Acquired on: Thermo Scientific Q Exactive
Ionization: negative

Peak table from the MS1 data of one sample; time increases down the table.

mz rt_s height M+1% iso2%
130.039 532 2.1e5 - -
101.024 532 5.1e5 - -
283.028 532 1.7e5 - -
87.045 533 3.9e5 - -
132.868 533 5.5e5 - -
100.004 533 3.3e5 - -
164.005 533 3.9e5 - -
127.897 533 1.2e5 - -
72.009 534 2.9e5 - -
164.137 534 2.0e5 - -
114.936 534 1.4e5 - -
136.863 534 1.5e5 - -
118.005 534 3.8e5 7 -
125.900 535 2.7e5 - -
134.865 535 3.1e5 - -
92.975 535 4.9e5 - -
123.902 536 7.8e5 - -
129.033 536 2.1e5 - -
125.900 536 2.7e5 - -
213.012 536 1.7e5 - -
191.031 536 1.2e5 - -
126.905 537 3.0e5 - -
144.030 537 3.0e5 - -
185.022 537 1.7e5 - -
173.082 537 1.3e5 - -
146.046 538 7.0e5 5 5
126.020 538 1.3e5 - -
130.134 538 4.7e5 - -
199.037 538 4.5e5 6 -
350.109 538 2.0e5 19 -
150.017 538 1.4e5 - -
527.133 538 1.3e5 - -
130.041 538 5.7e5 - -
105.019 538 2.8e5 - -
305.045 538 1.9e5 - -
419.047 538 1.2e5 - -
361.075 539 2.1e5 - -
422.022 539 1.5e5 - -
231.098 539 5.5e5 11 -
221.066 539 3.2e5 - -
125.900 539 2.5e5 - -
359.026 539 2.1e5 - -
322.069 539 1.9e5 - -
250.068 539 1.8e5 - -
117.004 539 1.6e5 - -
114.936 539 1.3e5 - -
147.045 539 7.9e5 - -
132.868 539 4.3e5 - -
72.009 539 3.1e5 - -
165.019 540 4.5e5 10 -
76.970 540 1.8e5 - -
235.953 540 1.7e5 - -
259.073 540 1.5e5 - -
114.936 540 1.5e5 - -
87.045 541 4.0e5 - -
135.030 541 2.1e5 - -
99.006 541 6.8e5 - -
100.004 542 3.2e5 - -
101.024 542 5.0e5 6 -
83.025 542 4.2e5 - -
72.009 542 2.9e5 - -
95.980 543 1.5e5 - -
136.891 543 4.1e5 16 -
151.040 543 1.4e5 - -
111.020 543 1.1e5 - -
96.977 543 1.1e5 - -
125.900 543 2.0e5 - -
122.033 543 2.0e5 - -
135.894 543 1.6e5 - -
172.958 543 1.4e5 - -
87.009 544 5.2e5 - -
143.916 544 1.1e5 - -
254.063 544 1.4e5 - -
302.099 544 1.2e5 - -
242.078 545 5.0e5 - -
125.900 545 1.8e5 - -
72.009 545 3.0e5 - -
132.056 545 1.5e5 - -
107.036 545 1.2e5 - -
116.929 545 5.7e5 - -
115.007 545 2.4e5 - -
118.005 546 4.1e5 - -
211.946 546 1.9e5 - -
87.045 546 4.2e5 4 -
126.905 546 3.7e5 - -
158.939 546 1.7e5 - -
130.042 547 3.8e5 - -
98.949 547 1.9e5 - -
72.009 547 2.8e5 - -
164.138 547 1.6e5 - -
357.109 547 2.6e5 - -
121.031 547 2.3e5 - -
157.123 548 8.8e5 11 -
179.038 548 7.8e5 - -
101.024 548 4.8e5 - -
164.005 548 1.3e5 - -
265.075 549 2.1e5 - -
255.233 549 5.5e5 - -
87.009 549 5.4e5 - -
125.900 549 2.0e5 - -
202.029 549 1.3e5 - -
117.004 550 1.2e5 - -
164.140 550 1.2e5 - -
92.975 550 4.1e5 - -
261.182 551 3.4e5 17 -
150.002 551 1.2e5 - -
226.075 551 4.9e5 - -
283.264 551 2.9e5 - -
306.049 551 2.1e5 - -
190.108 552 2.6e5 6 -
96.970 552 4.9e5 - -
116.929 552 3.9e5 - -
135.971 552 4.1e5 - -
129.092 552 3.1e5 - -
131.084 553 7.7e5 - -
132.094 553 3.8e5 - -
87.009 553 5.6e5 - -
283.164 553 2.8e5 14 -
72.009 553 2.7e5 - -
202.029 553 1.3e5 - -
230.088 553 1.2e5 - -
113.061 553 1.2e5 - -
170.080 553 3.3e5 6 -
214.069 553 1.8e5 - -
233.154 553 1.3e5 12 -
132.091 554 9.3e5 - -
188.046 554 1.2e5 - -
101.024 554 4.5e5 - -
125.900 555 1.7e5 - -
92.928 555 1.2e5 - -
122.022 555 1.2e5 - -
87.009 556 4.8e5 - -
86.025 557 2.1e5 - -
87.009 558 5.2e5 - -
101.024 558 4.2e5 - -
87.045 558 4.2e5 - -
143.071 558 1.8e5 - -
96.970 558 4.8e5 - -
125.900 558 2.1e5 - -
216.099 558 1.6e5 - -
101.024 559 4.5e5 - -
161.108 559 3.8e5 - -
126.905 559 3.5e5 - -
72.009 559 2.6e5 - -
525.664 559 1.2e5 - -
101.024 560 4.2e5 - -
101.024 562 4.3e5 - -
72.009 562 2.9e5 - -
96.970 562 4.7e5 - -
87.009 563 5.1e5 - -
87.045 563 4.0e5 - -
72.009 564 2.7e5 - -
101.024 564 4.3e5 - -
114.936 564 1.5e5 - -
121.944 564 1.1e5 - -
105.046 565 1.7e5 - -
114.936 565 1.2e5 - -
101.024 566 4.2e5 - -
101.024 567 4.4e5 - -
141.071 567 1.2e5 - -
130.132 568 1.4e5 - -
83.025 569 4.3e5 - -
72.009 569 2.9e5 - -
100.004 570 2.9e5 - -
114.936 570 1.3e5 - -
101.981 570 1.5e5 - -
125.900 571 1.9e5 - -
126.905 572 3.6e5 - -
118.005 573 3.9e5 - -
87.045 573 3.7e5 - -
282.084 573 3.3e5 12 -
181.009 574 1.6e5 - -
126.905 574 3.3e5 - -
117.004 574 1.4e5 - -
114.936 575 1.5e5 - -
87.009 575 5.0e5 - -
130.041 576 3.3e5 - -
141.070 576 1.2e5 - -
106.041 576 8.4e5 - -
125.900 577 1.9e5 - -
140.963 577 1.2e5 - -
83.025 578 2.7e5 - -
130.134 579 8.7e5 - -
103.040 580 3.1e5 - -
101.024 581 4.3e5 6 -
125.900 581 2.4e5 - -
100.004 581 2.6e5 - -
148.952 583 1.4e5 - -
272.099 583 5.2e5 - -
129.056 583 4.0e5 - -
126.905 583 3.5e5 - -
179.038 583 6.5e5 - -
101.024 583 4.8e5 - -
72.009 583 2.7e5 - -
141.072 583 1.2e5 - -
119.947 584 2.8e5 - -
114.936 584 1.7e5 - -
126.905 585 3.3e5 - -
131.071 585 1.8e5 - -
147.946 585 1.2e5 - -
